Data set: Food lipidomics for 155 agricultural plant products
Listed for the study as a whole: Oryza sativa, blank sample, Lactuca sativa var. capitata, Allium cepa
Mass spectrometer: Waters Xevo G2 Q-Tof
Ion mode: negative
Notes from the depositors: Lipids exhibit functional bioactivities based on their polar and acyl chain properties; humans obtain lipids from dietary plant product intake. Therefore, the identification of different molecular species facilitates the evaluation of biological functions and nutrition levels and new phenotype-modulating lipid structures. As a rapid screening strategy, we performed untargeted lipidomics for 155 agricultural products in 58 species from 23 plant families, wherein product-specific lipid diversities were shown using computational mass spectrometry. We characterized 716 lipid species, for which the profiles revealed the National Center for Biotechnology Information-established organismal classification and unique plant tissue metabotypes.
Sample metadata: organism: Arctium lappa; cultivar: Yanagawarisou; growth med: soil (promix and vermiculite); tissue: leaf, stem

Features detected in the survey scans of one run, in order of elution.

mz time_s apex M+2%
322.717 523 5.0e2 -
694.458 523 4.3e2 -
324.711 523 1.7e2 -
937.536 524 3.9e2 -
106.039 524 1.6e2 -
127.051 524 1.8e2 -
1047.836 524 3.6e2 -
142.883 524 3.0e2 -
698.489 524 3.0e2 -
138.024 525 1.7e2 -
545.497 525 3.4e2 -
672.467 525 5.4e2 -
144.882 525 3.2e2 -
1047.816 525 2.6e2 -
1448.073 525 2.0e2 -
197.806 526 4.1e2 -
187.940 526 2.3e2 -
106.042 526 1.8e2 -
130.042 526 2.0e2 -
545.486 526 2.9e2 -
951.505 526 2.1e2 -
158.975 526 2.4e2 -
195.812 527 3.5e2 -
937.529 527 3.7e2 -
123.055 527 2.7e2 -
142.884 528 2.9e2 -
134.035 528 2.7e2 -
150.068 528 2.6e2 -
324.711 528 2.2e2 -
110.036 528 2.0e2 -
546.494 529 1.8e2 -
146.963 529 1.8e2 -
100.934 529 4.7e2 -
952.506 529 2.6e2 -
187.936 529 2.8e2 -
197.806 530 3.6e2 -
136.051 530 1.9e2 -
199.802 530 1.9e2 -
320.732 530 1.9e2 -
219.847 530 1.7e2 -
